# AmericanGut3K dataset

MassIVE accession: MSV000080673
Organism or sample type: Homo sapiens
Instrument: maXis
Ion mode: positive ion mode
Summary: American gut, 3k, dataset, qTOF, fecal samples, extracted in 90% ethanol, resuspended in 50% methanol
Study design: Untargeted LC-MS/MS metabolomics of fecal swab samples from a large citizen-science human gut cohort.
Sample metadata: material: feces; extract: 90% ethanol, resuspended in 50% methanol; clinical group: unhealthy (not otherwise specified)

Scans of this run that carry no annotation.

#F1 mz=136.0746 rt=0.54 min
86.096 3
87.099 4
91.055 32
92.032 4
107.949 3
110.035 9
119.035 9
119.051 13
126.056 4
136.075 100

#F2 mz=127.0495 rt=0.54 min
84.958 22
99.004 3
109.042 8
110.025 18
113.052 5
116.977 4
127.050 100

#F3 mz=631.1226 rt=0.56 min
175.023 100
182.081 16
193.031 26
204.084 9
284.011 10
327.057 52
328.043 11
419.090 9
503.955 9
622.019 9

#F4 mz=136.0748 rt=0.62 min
91.055 23
107.048 2
110.036 2
117.060 3
119.050 25
120.052 4
122.006 4
136.076 100

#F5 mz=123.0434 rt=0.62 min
95.050 27
107.056 4
123.044 100

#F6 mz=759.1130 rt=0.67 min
121.064 27
138.089 22
142.096 20
249.995 7
383.053 8
540.002 8
541.006 8
558.021 8
622.034 100
623.031 11

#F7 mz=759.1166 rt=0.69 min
121.065 53
138.092 32
142.099 25
370.984 8
532.603 10
540.001 12
622.028 100
623.033 22
624.034 7
701.533 7

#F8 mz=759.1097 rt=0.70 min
121.063 16
138.092 44
139.095 9
140.068 11
267.936 7
539.997 9
541.017 6
622.023 100
623.017 17
727.197 6

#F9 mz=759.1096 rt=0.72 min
121.063 25
138.090 38
139.093 7
272.941 6
393.962 7
456.007 7
475.994 6
540.004 6
622.026 100
623.034 21

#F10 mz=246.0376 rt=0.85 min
129.049 8
148.069 11
172.065 8
173.973 10
182.116 17
191.078 10
202.107 8
229.127 14
232.909 10
246.039 100

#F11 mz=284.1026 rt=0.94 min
86.060 9
89.060 10
112.081 9
135.029 15
152.056 100
153.058 15
161.012 10
239.086 12
266.100 10
273.041 12

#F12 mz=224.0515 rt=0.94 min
162.055 100
163.055 12
165.056 5
206.045 10

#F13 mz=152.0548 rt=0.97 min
84.083 9
88.955 5
89.059 12
91.064 10
110.033 6
133.099 12
135.028 8
139.960 11
152.057 100

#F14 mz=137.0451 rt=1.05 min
84.936 11
95.012 11
119.031 9
119.958 11
126.964 6
137.045 100

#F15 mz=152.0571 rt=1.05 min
89.061 5
106.965 10
106.990 6
107.068 5
135.028 13
152.058 100

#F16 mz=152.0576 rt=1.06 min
88.952 8
89.059 19
97.007 6
110.036 9
125.003 5
135.036 13
140.039 9
152.056 100

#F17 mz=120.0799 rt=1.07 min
93.073 11
96.996 10
103.051 5
120.080 100

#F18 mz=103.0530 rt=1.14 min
84.959 25
95.051 3
100.028 6
103.053 100

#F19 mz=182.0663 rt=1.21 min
84.081 9
113.962 18
134.016 8
141.961 16
159.969 24
163.939 14
165.044 10
167.043 15
177.980 11
182.067 100

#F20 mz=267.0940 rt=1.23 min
120.077 8
120.981 7
121.085 15
135.034 16
135.079 8
150.054 9
152.058 100
157.059 11
166.084 12
240.058 11

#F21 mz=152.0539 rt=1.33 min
89.059 9
92.953 7
106.990 5
125.000 5
133.947 5
135.030 34
136.026 5
152.057 100

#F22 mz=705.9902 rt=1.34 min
88.078 11
373.977 11
413.995 11
498.058 12
589.000 11
602.018 26
622.022 15
644.010 86
644.997 11
705.983 100

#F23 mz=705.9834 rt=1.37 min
285.952 11
339.216 9
470.945 9
517.999 10
600.965 9
602.032 19
603.024 12
622.014 8
644.002 61
705.976 100

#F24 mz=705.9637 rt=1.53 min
84.910 9
378.451 9
582.031 13
602.011 18
602.044 15
603.020 11
643.953 11
644.010 100
645.036 13
677.882 9

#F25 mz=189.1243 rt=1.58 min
86.097 16
97.968 11
114.128 8
132.102 100
133.104 8
143.117 86
159.970 10
171.110 13
172.132 9
189.125 29

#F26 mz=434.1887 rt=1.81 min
127.084 69
146.061 96
146.164 53
174.000 49
195.038 53
201.069 55
227.104 49
230.040 88
240.173 100
416.174 57

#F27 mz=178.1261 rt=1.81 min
84.960 20
91.055 8
114.971 8
119.041 15
122.013 11
131.000 13
149.011 8
158.976 8
159.966 8
178.123 100

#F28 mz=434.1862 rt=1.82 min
158.091 10
169.097 15
183.119 17
202.072 11
248.124 8
386.124 10
392.182 12
416.180 9
432.196 11
434.189 100

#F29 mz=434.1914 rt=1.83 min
129.138 5
169.102 5
195.003 6
206.123 8
222.015 5
265.046 5
374.178 6
375.152 5
421.092 5
434.189 100

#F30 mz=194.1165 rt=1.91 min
102.951 7
125.045 7
128.070 7
133.003 9
135.044 17
136.937 7
136.954 7
146.092 9
163.104 7
194.118 100
